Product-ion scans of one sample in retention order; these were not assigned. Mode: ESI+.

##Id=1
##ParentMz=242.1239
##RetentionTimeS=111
* 142.1313   225
* 182.1189   650
* 210.1511   143
* 214.1794   415
* 222.1616   33
* 224.2598   999
* 225.2500   752

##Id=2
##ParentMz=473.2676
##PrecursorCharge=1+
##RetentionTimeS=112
* 167.0802   119
* 169.1210   108
* 181.1042   121
* 193.1753   106
* 209.1776   154
* 223.1391   166
* 240.0747   296
* 333.0486   276
* 345.0701   244
* 372.9979   212
* 385.2660   85
* 391.0881   91
* 397.2731   172
* 415.0519   999
* 437.6997   153
* 443.4063   240
* 446.9626   71
* 455.3536   75

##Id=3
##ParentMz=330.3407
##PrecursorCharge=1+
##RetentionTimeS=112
* 91.1287   10
* 101.9992   9
* 137.9742   9
* 141.0166   9
* 145.1051   10
* 162.8553   11
* 163.9960   8
* 180.2182   9
* 186.0594   14
* 269.2680   25
* 324.0479   14
* 326.2712   10
* 330.3387   999

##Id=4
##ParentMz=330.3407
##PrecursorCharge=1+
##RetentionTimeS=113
* 97.0121   178
* 99.0235   107
* 119.0596   169
* 240.1050   90
* 248.0516   383
* 253.0504   388
* 254.0006   138
* 261.2346   196
* 262.9698   179
* 268.2820   172
* 269.2809   999
* 272.2542   140
* 287.3430   116
* 294.1893   84
* 295.1891   361
* 302.3420   139
* 312.2724   130
* 313.1367   196

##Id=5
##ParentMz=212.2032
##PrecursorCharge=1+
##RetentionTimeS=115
* 58.0323   91
* 72.0286   999
* 136.1528   719
* 138.1419   317
* 140.1501   61
* 150.1713   206
* 152.1060   264
* 153.1933   187
* 166.2174   239
* 170.0960   407
* 180.2136   71
* 194.2027   373
* 195.2324   345

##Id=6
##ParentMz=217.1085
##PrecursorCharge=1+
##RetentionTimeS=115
* 155.1457   556
* 158.0936   115
* 173.1749   999
* 199.2094   508

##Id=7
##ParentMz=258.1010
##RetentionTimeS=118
* 90.1063   18
* 90.9019   16
* 106.8760   19
* 109.1042   20
* 152.0882   17
* 258.0975   999

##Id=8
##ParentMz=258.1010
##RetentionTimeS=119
* 142.1826   999
* 158.1765   130
* 167.2039   54
* 184.0565   81
* 240.1307   75

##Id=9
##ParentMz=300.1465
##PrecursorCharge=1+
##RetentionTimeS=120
* 112.1301   63
* 225.1775   40
* 242.0476   391
* 269.3069   344
* 272.2505   114
* 282.2611   375
* 283.2579   999

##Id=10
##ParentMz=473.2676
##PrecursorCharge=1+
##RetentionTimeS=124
* 171.0904   323
* 179.1694   569
* 277.1466   316
* 281.1926   174
* 282.8813   373
* 303.0560   177
* 308.9149   395
* 325.2774   241
* 354.7228   208
* 380.4421   279
* 384.3542   180
* 388.9418   313
* 395.2982   265
* 413.0574   666
* 413.8701   428
* 415.1393   467
* 455.0094   760
* 456.2493   999

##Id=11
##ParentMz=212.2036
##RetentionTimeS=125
* 136.1139   473
* 147.9659   122
* 150.1908   112
* 152.1521   336
* 155.0248   386
* 164.1998   54
* 167.1783   124
* 178.1007   310
* 179.1687   571
* 180.1803   207
* 195.2334   999

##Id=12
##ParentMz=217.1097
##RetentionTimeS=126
* 111.1294   337
* 129.0862   137
* 130.0361   37
* 142.9828   46
* 157.0551   281
* 158.0937   205
* 173.2188   466
* 199.2108   999

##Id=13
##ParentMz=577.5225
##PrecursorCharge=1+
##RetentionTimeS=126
* 125.1412   153
* 149.1180   181
* 239.3037   264
* 247.2569   162
* 265.3044   770
* 296.2408   143
* 320.9880   538
* 357.8687   228
* 408.9279   345
* 415.6927   999
* 424.9123   176
* 495.1727   197
* 516.9506   124
* 519.1830   190
* 551.3691   234
* 560.0658   617
* 565.7692   290
* 569.0751   280

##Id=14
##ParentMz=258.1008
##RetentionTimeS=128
* 124.0893   19
* 241.2476   31
* 245.8563   18
* 248.0672   17
* 258.0974   999

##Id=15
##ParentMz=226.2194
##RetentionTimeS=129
* 71.0844   104
* 137.1604   122
* 138.0782   230
* 150.0716   102
* 166.1757   110
* 167.1950   999
* 180.1277   298
* 193.1623   292
* 196.2121   42
* 208.2412   957
* 209.2197   356

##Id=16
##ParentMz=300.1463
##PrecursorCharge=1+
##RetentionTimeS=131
* 100.1005   85
* 195.1538   85
* 198.1009   34
* 199.1649   67
* 226.1918   38
* 238.1563   91
* 240.1688   41
* 244.2944   56
* 265.1210   186
* 281.1340   96
* 282.2917   981
* 283.3562   999

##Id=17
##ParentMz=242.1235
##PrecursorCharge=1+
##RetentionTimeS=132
* 88.0558   71
* 142.1113   302
* 178.8445   65
* 182.0993   105
* 196.1144   140
* 200.0997   379
* 206.0863   158
* 225.1857   999

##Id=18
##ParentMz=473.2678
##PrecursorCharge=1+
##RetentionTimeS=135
* 229.0430   172
* 271.0001   129
* 319.9264   451
* 357.1547   796
* 367.6830   238
* 392.9735   226
* 400.4458   332
* 415.0843   993
* 417.2448   363
* 425.3117   162
* 427.1731   338
* 440.3057   151
* 445.3319   333
* 450.7970   536
* 455.4501   812
* 456.3309   999
* 459.3539   158
* 464.4091   425

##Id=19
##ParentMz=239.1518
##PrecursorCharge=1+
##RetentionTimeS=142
* 89.1244   282
* 133.0422   999
* 151.1514   112
* 177.0674   311
* 195.0932   61
* 221.2087   139

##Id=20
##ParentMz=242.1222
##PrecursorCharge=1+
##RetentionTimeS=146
* 123.0784   77
* 138.0278   53
* 142.1569   237
* 155.1969   65
* 158.1903   69
* 182.1228   223
* 183.1586   22
* 184.0413   61
* 204.9946   37
* 205.9464   147
* 207.2025   285
* 214.1005   78
* 219.1028   199
* 224.1721   999
* 225.1908   798
* 226.1028   152

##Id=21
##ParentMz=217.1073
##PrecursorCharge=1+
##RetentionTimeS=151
* 58.0464   43
* 86.0699   38
* 111.0501   126
* 128.0207   615
* 130.0187   107
* 143.1379   71
* 155.1868   742
* 157.1934   29
* 158.0651   61
* 159.0578   201
* 173.0775   999
* 175.1271   19
* 199.1516   907

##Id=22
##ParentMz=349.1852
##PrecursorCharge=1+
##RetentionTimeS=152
* 243.1022   183
* 298.6865   11
* 325.9498   15
* 331.1566   40
* 336.1253   11
* 338.6972   12
* 349.1899   999

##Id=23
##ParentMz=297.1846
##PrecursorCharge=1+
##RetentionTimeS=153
* 111.1476   38
* 124.9933   41
* 127.0709   31
* 133.0193   64
* 135.1190   124
* 139.1657   35
* 163.1773   51
* 177.1301   13
* 209.0994   117
* 221.2495   28
* 223.1502   23
* 233.2953   37
* 237.2054   39
* 239.2372   210
* 251.0411   120
* 255.1147   83
* 279.3192   999
* 280.1718   246

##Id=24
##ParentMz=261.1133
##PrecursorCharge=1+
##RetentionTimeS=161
* 104.9559   23
* 129.0347   608
* 137.0191   41
* 154.9925   13
* 158.1106   20
* 186.1996   30
* 187.1956   72
* 215.2517   51
* 229.2542   92
* 243.1338   999
* 244.2570   205

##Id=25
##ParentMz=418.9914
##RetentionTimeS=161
* 90.9773   42
* 104.9929   670
* 118.9725   10
* 172.9810   232
* 186.9662   15
* 186.9966   999
* 254.9839   88
* 269.0002   106
* 400.2859   11

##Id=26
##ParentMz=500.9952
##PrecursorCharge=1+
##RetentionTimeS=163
* 90.9769   19
* 104.9928   414
* 153.9422   10
* 172.9805   135
* 186.9964   999
* 254.9843   173
* 269.0000   388
* 326.1147   10
* 338.6669   11
* 344.0891   11

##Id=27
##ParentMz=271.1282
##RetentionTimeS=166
* 91.0301   51
* 113.0568   46
* 123.0977   51
* 131.1384   47
* 159.1122   38
* 187.0874   294
* 188.1093   68
* 188.9948   365
* 189.8142   97
* 197.0657   206
* 200.1508   276
* 201.1349   999
* 213.2672   37
* 225.2774   68
* 227.0000   135
* 239.2071   145
* 240.2038   722
* 254.1141   48

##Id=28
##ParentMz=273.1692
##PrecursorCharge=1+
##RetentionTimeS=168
* 107.1066   94
* 109.1369   156
* 139.1614   151
* 152.9923   142
* 181.1581   342
* 199.1994   999
* 212.1521   76
* 213.0389   88
* 215.0287   884
* 231.1921   430
* 232.0182   347
* 237.1400   129
* 255.2515   416

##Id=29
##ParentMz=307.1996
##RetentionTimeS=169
* 111.1024   156
* 129.0993   41
* 143.0979   50
* 165.1812   75
* 172.1321   125
* 221.2081   126
* 233.2106   195
* 239.2143   94
* 245.1697   80
* 246.1943   49
* 247.1595   105
* 248.1485   45
* 249.2278   98
* 251.2152   276
* 264.9456   70
* 271.1772   221
* 276.2744   203
* 289.2455   999

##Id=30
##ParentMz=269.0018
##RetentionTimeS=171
* 109.1344   14
* 123.0982   53
* 134.1779   39
* 137.0386   36
* 148.1280   19
* 155.1199   146
* 187.0088   999
* 194.9843   30
* 205.2449   25
* 211.2678   85
* 212.1715   15
* 223.1207   13
* 233.2402   92
* 250.0719   55
* 251.3158   223

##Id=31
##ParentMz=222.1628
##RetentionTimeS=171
* 95.0460   106
* 156.0531   97
* 195.1503   999
* 204.1402   130
* 222.1631   691

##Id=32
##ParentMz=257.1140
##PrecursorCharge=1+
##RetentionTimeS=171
* 142.1608   247
* 157.9437   105
* 172.9568   408
* 227.1013   999
* 230.0147   389
* 235.8426   104

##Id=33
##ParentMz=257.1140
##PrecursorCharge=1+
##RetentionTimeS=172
* 99.0812   15
* 100.0000   21
* 159.1973   39
* 190.2205   15
* 195.1878   98
* 197.1485   27
* 199.0841   40
* 201.1996   20
* 211.1497   22
* 225.1084   17
* 227.0944   999
* 230.1145   299
* 239.2572   188
* 240.1677   56

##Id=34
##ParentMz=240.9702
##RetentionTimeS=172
* 57.9782   130
* 107.0805   137
* 115.0749   180
* 131.0923   130
* 152.1941   207
* 155.0366   146
* 159.0150   88
* 167.0572   137
* 173.0365   487
* 177.0273   125
* 180.2069   186
* 195.2149   505
* 198.1847   101
* 207.2242   110
* 208.2011   280
* 209.0932   157
* 222.2253   307
* 223.1502   999

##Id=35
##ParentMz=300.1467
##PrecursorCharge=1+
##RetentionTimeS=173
* 86.0844   77
* 110.1430   46
* 128.9418   50
* 148.1933   104
* 172.1162   30
* 174.1839   82
* 197.2187   49
* 202.1384   73
* 224.1847   89
* 243.3010   61
* 255.2328   204
* 257.1858   72
* 267.1887   18
* 268.2772   896
* 282.3472   268
* 283.2114   999

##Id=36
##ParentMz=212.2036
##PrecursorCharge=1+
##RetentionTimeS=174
* 72.0503   249
* 136.1685   87
* 140.1394   399
* 141.1653   202
* 152.0787   571
* 153.0144   207
* 170.0314   259
* 194.2041   999
* 195.1409   607

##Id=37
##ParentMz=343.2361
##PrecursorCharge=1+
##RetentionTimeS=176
* 104.0250   14
* 116.0713   334
* 130.0871   49
* 147.1791   11
* 150.0706   12
* 159.1131   33
* 182.1597   13
* 197.1289   44
* 199.1454   340
* 201.1609   999
* 201.1880   30
* 267.9767   12
* 282.2445   390
* 284.2663   14
* 286.1004   14
* 343.2366   285

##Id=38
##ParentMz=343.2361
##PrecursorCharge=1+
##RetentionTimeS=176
* 116.0617   38
* 159.1893   10
* 199.1928   101
* 201.1652   999
* 243.1843   19
* 268.2761   29
* 282.2569   389
* 283.3491   52
* 326.3024   15

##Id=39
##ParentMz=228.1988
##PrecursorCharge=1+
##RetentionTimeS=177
* 88.0563   24
* 112.0990   999
* 115.0918   29
* 129.1620   14
* 142.1629   36
* 146.0163   19
* 150.1149   12
* 154.0379   13
* 156.1669   11
* 158.0847   38
* 170.2127   364
* 175.1761   70
* 182.0237   34
* 192.1833   21
* 193.1937   225
* 210.2421   432
* 211.2683   172

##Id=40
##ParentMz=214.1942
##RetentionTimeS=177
* 115.0462   999
* 158.0644   19
* 182.1137   14
* 183.1871   24
* 197.1578   811

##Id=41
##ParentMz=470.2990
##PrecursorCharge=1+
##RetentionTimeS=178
* 161.1035   871
* 179.1228   27
* 204.2095   27
* 219.9233   23
* 227.1718   20
* 247.0062   20
* 275.1819   52
* 293.3216   52
* 327.2844   39
* 332.2660   26
* 333.1958   928
* 377.3332   23
* 407.4915   29
* 412.2278   24
* 413.2973   27
* 435.2253   140
* 451.8513   99
* 453.2077   999

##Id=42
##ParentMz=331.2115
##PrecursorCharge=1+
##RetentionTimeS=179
* 124.1683   76
* 152.1433   55
* 167.0825   56
* 177.0423   135
* 186.0237   53
* 187.1617   140
* 192.2135   86
* 203.1519   52
* 240.2322   133
* 252.9832   148
* 255.0076   94
* 263.0161   220
* 270.2917   163
* 271.3371   217
* 273.0733   44
* 287.1255   73
* 295.2387   64
* 313.2826   999

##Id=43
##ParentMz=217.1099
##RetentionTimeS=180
* 111.0370   69
* 128.0364   111
* 129.0250   67
* 142.1594   48
* 145.0993   111
* 147.1293   125
* 155.0902   886
* 173.1554   999
* 176.1431   78
* 199.1606   821
* 200.1723   38

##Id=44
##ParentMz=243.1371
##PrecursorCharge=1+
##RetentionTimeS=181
* 113.0005   34
* 114.1403   16
* 128.0585   488
* 130.0725   38
* 139.0606   17
* 141.1044   26
* 153.0254   13
* 157.0101   53
* 161.0726   17
* 167.0327   18
* 168.1511   139
* 169.1621   32
* 197.0235   13
* 207.2574   14
* 211.1117   999
* 226.1772   74

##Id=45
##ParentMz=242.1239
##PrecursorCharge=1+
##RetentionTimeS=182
* 112.1381   112
* 142.1424   89
* 143.1217   20
* 166.1355   47
* 169.1519   29
* 184.0837   16
* 196.1449   21
* 224.1822   999
* 225.2171   362

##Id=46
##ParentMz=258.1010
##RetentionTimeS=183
* 130.1260   17
* 183.2121   14
* 208.1581   28
* 250.7870   19
* 258.0983   999

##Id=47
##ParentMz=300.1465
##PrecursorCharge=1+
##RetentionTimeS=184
* 99.0236   102
* 140.1132   308
* 142.0448   78
* 146.1334   34
* 198.1925   60
* 212.2010   111
* 226.2206   176
* 254.2628   999
* 256.2689   70
* 258.2173   110
* 264.1733   84
* 265.2837   28
* 268.2595   928
* 282.3065   579

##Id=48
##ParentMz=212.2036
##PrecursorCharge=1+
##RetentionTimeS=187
* 86.1176   999
* 130.1202   31
* 142.1871   126
* 145.0327   53
* 148.1163   76
* 170.1100   22
* 170.9178   26
* 180.2086   287

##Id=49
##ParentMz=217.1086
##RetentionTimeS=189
* 60.0631   32
* 87.1144   192
* 130.0632   81
* 142.1159   380
* 155.1082   999
* 156.1482   58
* 168.1815   79
* 173.0589   857
* 185.1635   93
* 199.1254   811

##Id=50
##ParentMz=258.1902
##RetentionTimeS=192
* 100.0162   25
* 156.1393   460
* 215.1960   23
* 258.1902   999

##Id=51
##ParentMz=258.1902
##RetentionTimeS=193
* 57.0508   54
* 100.0263   261
* 176.1424   239
* 222.1749   276
* 223.2361   293
* 226.2147   251
* 228.2576   78
* 231.1449   281
* 240.2374   587
* 241.1989   999

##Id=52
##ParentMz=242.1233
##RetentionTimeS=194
* 152.1581   57
* 152.8945   25
* 154.0327   197
* 158.1801   290
* 200.0972   336
* 205.1877   144
* 206.2612   63
* 209.8959   33
* 224.1987   591
* 225.1947   999

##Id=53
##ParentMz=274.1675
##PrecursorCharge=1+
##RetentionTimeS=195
* 124.0259   107
* 172.1836   999
* 203.9986   217
* 206.1191   46
* 256.3160   220

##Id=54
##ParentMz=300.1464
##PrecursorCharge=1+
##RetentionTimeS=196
* 169.0921   137
* 197.9779   142
* 201.1749   75
* 202.2405   82
* 211.1777   31
* 219.9749   56
* 225.1464   196
* 226.2711   170
* 239.1185   54
* 254.2826   695
* 255.1869   38
* 264.3283   156
* 268.2187   999
* 269.1210   63
* 271.2375   160
* 282.3480   214
* 283.2022   967

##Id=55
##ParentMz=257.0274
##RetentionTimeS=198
* 117.1523   26
* 133.0645   24
* 142.1599   80
* 150.8365   24
* 153.8534   25
* 172.9564   570
* 222.7537   24
* 230.0147   999
* 245.8264   27
* 257.0258   59

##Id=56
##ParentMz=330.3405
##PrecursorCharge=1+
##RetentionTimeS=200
* 109.1310   11
* 114.8799   9
* 214.9023   12
* 214.9736   14
* 269.2719   12
* 296.7491   13
* 330.3384   999

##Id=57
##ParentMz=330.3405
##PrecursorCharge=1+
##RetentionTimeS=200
* 177.0197   96
* 230.2498   276
* 231.2333   162
* 238.2258   57
* 243.2701   45
* 244.2863   63
* 248.9337   73
* 251.0125   64
* 251.9005   217
* 252.9881   115
* 253.7478   179
* 258.1540   71
* 262.2393   168
* 263.0892   300
* 289.3516   571
* 298.2694   416
* 312.1989   495
* 313.2936   999

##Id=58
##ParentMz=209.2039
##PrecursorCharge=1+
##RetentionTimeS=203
* 95.1144   114
* 108.1075   333
* 134.1026   431
* 149.1373   999
* 167.0927   164
* 191.2042   859

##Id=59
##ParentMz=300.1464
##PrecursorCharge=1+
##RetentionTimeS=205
* 83.0470   150
* 97.0925   76
* 99.0760   30
* 128.9906   83
* 224.9463   46
* 228.2758   25
* 242.1689   80
* 243.2851   122
* 257.3232   74
* 265.2566   228
* 268.3286   519
* 282.2361   999
* 283.3132   770

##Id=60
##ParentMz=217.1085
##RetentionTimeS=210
* 71.0076   55
* 109.1243   26
* 111.0849   198
* 145.0317   28
* 149.0342   78
* 155.0976   546
* 156.9821   105
* 158.0314   40
* 173.1623   999
* 174.8703   19
* 199.1760   539

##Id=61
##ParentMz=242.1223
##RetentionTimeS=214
* 81.0112   54
* 111.0852   82
* 123.0858   102
* 139.1608   47
* 140.1230   34
* 142.1736   114
* 169.0947   81
* 195.0900   174
* 200.1250   252
* 207.0588   265
* 224.2572   999
* 225.2105   486
* 227.1620   19
* 233.0484   102

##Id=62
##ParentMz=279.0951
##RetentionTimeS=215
* 111.0395   43
* 127.0714   75
* 128.8719   54
* 132.9930   201
* 136.0027   46
* 149.0407   56
* 153.1871   42
* 162.9454   37
* 167.1282   87
* 173.2010   239
* 177.1901   194
* 191.2352   62
* 195.2199   999
* 205.1498   526
* 217.2169   60
* 220.2694   46
* 221.0715   120
* 238.0448   39

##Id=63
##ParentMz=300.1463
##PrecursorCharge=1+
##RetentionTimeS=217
* 111.0650   54
* 116.0944   119
* 121.0672   61
* 124.1476   44
* 199.2490   90
* 201.1975   156
* 207.2469   49
* 211.2055   128
* 238.2218   43
* 241.1819   70
* 243.2695   52
* 250.1732   103
* 255.2714   263
* 258.1527   55
* 263.1743   72
* 264.2290   49
* 282.2913   858
* 283.1879   999

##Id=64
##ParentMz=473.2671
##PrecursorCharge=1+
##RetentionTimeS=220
* 193.0217   76
* 206.1616   130
* 284.9357   192
* 303.2990   68
* 322.3268   58
* 333.1893   123
* 359.0302   96
* 369.1293   63
* 379.2639   111
* 383.4340   58
* 385.2637   62
* 388.3645   204
* 391.1498   321
* 401.3461   80
* 412.8923   171
* 415.1602   288
* 454.8170   193
* 456.2148   999

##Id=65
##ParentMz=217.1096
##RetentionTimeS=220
* 129.0281   88
* 155.1181   531
* 158.0261   33
* 173.1342   999
* 175.1999   181
* 189.2061   44
* 199.2086   736

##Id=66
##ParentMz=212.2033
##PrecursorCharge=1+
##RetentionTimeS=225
* 72.1026   999
* 123.0434   109
* 136.1203   167
* 140.1384   302
* 156.1804   103
* 194.2328   722

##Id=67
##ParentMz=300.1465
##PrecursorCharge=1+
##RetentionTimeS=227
* 125.1414   42
* 126.1684   154
* 130.0729   51
* 182.1996   92
* 188.1950   163
* 190.1312   102
* 200.1978   91
* 212.2275   162
* 226.2735   89
* 229.2894   32
* 230.0851   48
* 232.2367   69
* 239.8382   254
* 241.1782   190
* 254.2604   893
* 265.1606   231
* 283.3350   999

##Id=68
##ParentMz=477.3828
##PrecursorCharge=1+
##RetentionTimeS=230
* 102.1159   999
* 189.0945   30
* 193.1724   24
* 207.9371   33
* 250.2092   42
* 327.1799   39
* 336.8597   28
* 344.2799   32
* 357.2387   58
* 359.0314   53
* 376.4460   111
* 417.2447   63
* 418.0182   29
* 419.1406   81
* 421.1858   25
* 431.2800   25
* 459.3319   214
* 460.3425   168

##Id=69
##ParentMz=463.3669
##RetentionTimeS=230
* 171.1270   87
* 271.2680   107
* 305.2225   73
* 316.8042   109
* 340.2910   72
* 345.2079   100
* 348.2503   109
* 376.3081   999
* 380.9615   205
* 386.1080   70
* 403.2433   115
* 405.2899   179
* 419.2319   121
* 427.2499   71
* 428.1588   65
* 431.3345   138
* 445.2653   220
* 446.1068   709

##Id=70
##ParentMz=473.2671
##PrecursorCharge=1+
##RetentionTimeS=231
* 199.0520   85
* 264.2561   61
* 285.1604   153
* 305.1920   116
* 330.2780   138
* 341.3206   143
* 357.1759   387
* 369.1503   196
* 387.9390   334
* 391.2225   999
* 406.0176   128
* 413.1864   158
* 415.3177   307
* 419.1294   78
* 431.3385   98
* 437.3318   128
* 455.4523   330
* 456.5105   408

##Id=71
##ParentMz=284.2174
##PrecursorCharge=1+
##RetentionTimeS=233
* 89.1115   12
* 150.1841   22
* 157.1054   53
* 175.1778   86
* 193.1689   16
* 228.1851   17
* 239.2127   999
* 241.2767   16
* 248.9568   58
* 267.3096   189

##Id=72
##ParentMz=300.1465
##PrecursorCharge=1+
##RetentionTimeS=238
* 112.1034   37
* 135.8247   40
* 199.2033   75
* 200.1540   25
* 216.2055   209
* 225.2743   17
* 226.1964   56
* 237.1700   33
* 243.0926   184
* 244.1879   50
* 254.2642   67
* 268.2133   999
* 269.2759   244
* 282.3079   438
* 283.1761   308

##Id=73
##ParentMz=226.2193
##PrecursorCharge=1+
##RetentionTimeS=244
* 85.1052   51
* 86.1017   747
* 109.1235   104
* 123.0989   113
* 127.1485   137
* 136.1326   637
* 154.0961   999
* 155.0413   158
* 168.9052   199
* 192.2186   448
* 193.9508   409
* 198.1110   337
* 208.2382   706
* 209.1836   881
* 210.1544   342

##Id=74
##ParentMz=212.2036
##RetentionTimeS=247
* 72.1007   999
* 99.0341   111
* 126.1275   396
* 136.1268   566
* 141.0990   54
* 144.1754   260
* 150.1381   46
* 155.1922   328
* 170.0672   173
* 178.2218   240
* 179.2126   480
* 180.0931   241
* 194.1621   163

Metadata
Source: Homo sapiens
MS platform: LTQ Orbitrap Velos
Study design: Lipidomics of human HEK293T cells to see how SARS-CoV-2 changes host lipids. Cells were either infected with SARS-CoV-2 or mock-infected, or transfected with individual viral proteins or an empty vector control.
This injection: strain: HEK293T; time: 48 h; material: cells
Title: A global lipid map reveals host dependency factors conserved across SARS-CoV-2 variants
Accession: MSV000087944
